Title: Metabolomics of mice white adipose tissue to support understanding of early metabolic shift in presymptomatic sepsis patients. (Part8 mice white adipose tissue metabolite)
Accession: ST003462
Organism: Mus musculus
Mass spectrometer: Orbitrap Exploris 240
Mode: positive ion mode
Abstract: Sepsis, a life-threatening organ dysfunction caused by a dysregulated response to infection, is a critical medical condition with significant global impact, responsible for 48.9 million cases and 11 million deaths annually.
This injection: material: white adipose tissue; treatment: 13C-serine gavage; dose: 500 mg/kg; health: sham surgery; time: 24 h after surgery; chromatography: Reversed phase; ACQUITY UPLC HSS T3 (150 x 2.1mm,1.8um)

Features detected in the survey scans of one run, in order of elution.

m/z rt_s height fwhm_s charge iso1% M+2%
125.096 640 1.2e5 34 - - -
579.362 640 8.2e4 27 - - -
521.829 640 7.7e4 34 - - -
192.008 640 6.9e4 21 - - -
749.464 641 1.5e5 6 2 87 -
308.280 641 5.8e4 7 - - -
168.102 641 5.3e4 7 - - -
86.060 641 8.3e4 52 - - -
257.247 641 7.8e4 14 - - -
73.969 641 6.7e4 5 - - -
331.889 641 6.4e4 16 - - -
200.164 641 5.3e4 3 - - -
727.451 642 2.3e5 6 2 70 -
477.301 642 1.0e5 11 - - -
776.572 642 8.9e4 6 - - -
495.224 642 8.2e4 49 - - -
197.154 642 7.1e4 28 - - -
326.147 642 6.3e4 9 - - -
261.221 643 1.7e5 7 - - -
532.710 643 6.5e4 12 - - -
688.521 644 2.6e5 5 1 39 -
401.337 644 1.7e5 5 - - -
457.350 644 1.5e5 5 - - -
559.289 644 1.5e5 4 - - -
177.956 644 9.6e4 7 - - -
469.296 644 9.1e4 5 - - -
804.489 644 7.4e4 7 - - -
608.385 644 5.6e4 6 - - -
705.437 645 3.2e5 5 2 77 -
185.154 645 6.4e4 8 - - -
514.377 645 6.1e4 7 - - -
181.987 645 5.5e4 5 - - -
645.499 646 1.1e5 4 - - -
230.890 646 7.2e4 3 - - -
89.964 646 6.5e4 5 - - -
300.290 646 6.5e4 7 - - -
207.159 646 6.4e4 7 - - -
158.118 646 5.6e4 13 - - -
683.424 647 3.8e5 5 2 78 -
557.348 647 8.4e4 15 - - -
237.185 647 6.9e4 20 - - -
114.066 647 6.3e4 5 - - -
601.471 647 1.6e5 5 - - -
483.377 647 1.1e5 20 - - -
514.789 647 6.2e4 9 - - -
522.753 647 6.0e4 3 - - -
114.055 647 5.9e4 15 - - -
445.288 647 5.5e4 5 - - -
661.411 648 5.8e5 5 2 84 -
551.395 648 6.9e4 3 - - -
253.142 648 6.5e4 16 - - -
111.080 648 7.9e4 26 - - -
160.982 648 6.1e4 8 - - -
454.767 648 5.8e4 5 - - -
244.227 648 5.8e4 6 - - -
556.442 649 5.3e5 6 - - -
760.463 649 1.2e5 5 - - -
190.988 649 1.1e5 58 - - -
529.382 649 9.5e4 4 - - -
158.962 649 7.9e4 5 - - -
565.855 649 7.0e4 9 - - -
538.539 649 6.5e4 7 - - -
347.125 649 6.2e4 9 - - -
469.295 649 6.0e4 3 - - -
503.799 649 5.9e4 14 - - -
513.419 650 2.1e5 7 - - -
115.039 650 1.2e5 12 - - -
206.988 650 8.2e4 23 - - -
518.813 650 7.2e4 5 - - -
225.185 650 6.8e4 20 - - -
245.051 650 6.0e4 5 - - -
576.378 650 3.7e5 5 1 33 -
336.326 650 3.4e5 17 - - -
369.428 650 1.1e5 68 - - -
187.096 650 8.3e4 5 - - -
199.133 650 7.7e4 9 - - -
624.443 650 7.0e4 5 - - -
331.889 650 6.8e4 5 - - -
106.086 650 6.6e4 15 - - -
507.369 651 1.7e5 5 2 49 -
701.409 651 9.4e4 189 - - -
504.388 651 9.4e4 14 - - -
477.301 651 7.2e4 12 - - -
172.170 651 6.9e4 7 - - -
485.356 652 1.7e5 5 - - -
665.460 652 1.2e5 178 - - -
358.308 652 1.2e5 9 - - -
684.297 652 1.1e5 109 - - -
716.515 652 9.8e4 8 - - -
517.778 652 8.0e4 47 - - -
602.430 652 6.9e4 6 - - -
804.490 652 6.5e4 5 - - -
434.852 652 5.9e4 13 - - -
368.425 652 3.4e5 67 - - -
699.267 652 2.9e5 98 1 43 -
281.247 652 1.5e5 30 - - -
463.343 653 1.7e5 5 2 63 -
319.284 653 1.1e5 32 - - -
139.075 653 7.7e4 51 - - -
609.881 653 7.1e4 11 - - -
313.310 653 5.8e4 7 - - -
424.363 654 3.3e5 7 - - -
337.329 654 9.6e4 11 - - -
365.303 654 8.1e4 40 - - -
679.341 654 8.0e4 19 - - -
415.211 654 7.1e4 22 - - -
402.358 654 6.9e4 9 - - -
441.330 654 1.8e5 5 - - -
672.490 654 1.6e5 7 - - -
291.232 654 9.9e4 4 - - -
136.990 654 6.7e4 3 - - -
93.070 654 6.4e4 5 - - -
177.112 654 5.2e4 7 - - -
558.403 655 9.2e4 9 - - -
163.075 655 7.2e4 43 - - -
580.416 656 8.9e4 11 - - -
97.101 656 6.4e4 5 - - -
503.887 656 1.6e5 21 - - -
229.143 656 6.0e4 5 - - -
540.447 657 4.9e5 5 1 41 -
678.338 657 4.5e5 110 - - -
115.039 657 1.4e5 11 - - -
658.510 657 8.4e4 15 - - -
491.309 657 7.0e4 5 - - -
184.133 657 7.0e4 9 - - -
197.117 657 6.6e4 38 - - -
320.920 657 6.3e4 5 - - -
183.174 657 6.3e4 8 - - -
399.359 658 4.7e5 5 1 27 -
620.404 658 2.4e5 5 1 47 -
820.600 658 1.3e5 4 - - -
536.390 658 9.0e4 12 2 70 -
419.818 658 8.9e4 3 - - -
446.802 658 7.2e4 31 - - -
624.237 658 7.1e4 36 - - -
199.126 658 7.0e4 9 - - -
702.537 658 6.6e4 10 - - -
103.050 658 6.5e4 5 - - -
776.573 658 1.9e5 5 - - -
397.304 658 1.0e5 4 - - -
601.374 658 6.9e4 11 - - -
328.011 658 6.1e4 3 - - -
207.159 658 5.4e4 6 - - -
468.289 659 1.2e5 4 - - -
481.817 659 8.1e4 12 - - -
543.842 659 8.0e4 25 - - -
213.160 659 7.6e4 64 - - -
518.812 659 7.3e4 7 - - -
70.073 659 7.0e4 11 - - -
585.441 659 7.0e4 3 - - -
492.364 660 1.1e5 19 - - -
848.515 660 6.6e4 7 - - -
619.527 660 6.4e4 8 - - -
732.547 660 3.4e5 5 1 38 -
513.321 660 1.1e5 32 - - -
469.295 660 1.0e5 16 - - -
507.794 660 9.8e4 16 - - -
206.988 660 8.5e4 8 - - -
532.711 660 7.1e4 5 - - -
158.962 660 5.7e4 7 - - -
135.080 660 5.2e4 5 - - -
514.377 661 1.0e5 19 - - -
85.101 661 9.0e4 53 - - -
244.191 661 7.8e4 91 - - -
277.214 662 1.0e5 3 - - -
355.287 662 5.8e4 7 - - -
688.521 662 4.8e5 5 1 42 -
255.232 662 4.2e5 6 - - -
237.221 662 2.0e5 5 - - -
664.427 662 1.3e5 5 - - -
470.350 662 1.1e5 5 - - -
242.248 662 9.1e4 3 - - -
517.779 662 7.0e4 9 - - -
136.990 662 6.5e4 10 - - -
215.126 662 6.3e4 24 - - -
177.956 662 5.6e4 11 - - -
716.516 663 1.0e5 5 - - -
326.147 663 5.6e4 7 - - -
952.578 664 2.5e5 5 1 58 -
584.473 664 2.2e5 6 1 38 -
472.780 664 8.7e4 3 - - -
244.227 664 7.2e4 5 - - -
521.773 664 7.0e4 9 - - -
415.212 664 6.7e4 3 - - -
467.301 664 6.3e4 5 - - -
89.964 664 5.5e4 9 - - -
485.306 664 3.8e5 6 1 30 -
429.240 664 1.5e5 11 - - -
461.363 664 8.8e4 19 - - -
84.044 664 7.6e4 47 - - -
439.380 664 7.2e4 18 - - -
75.811 664 6.9e4 62 - - -
522.753 664 6.6e4 9 - - -
804.490 664 6.3e4 7 - - -
245.051 664 6.0e4 7 - - -
522.355 665 2.9e5 5 1 41 -
496.385 665 1.6e5 7 - - -
167.034 665 1.0e5 9 - - -
285.298 665 8.8e4 30 - - -
168.102 665 6.9e4 36 - - -
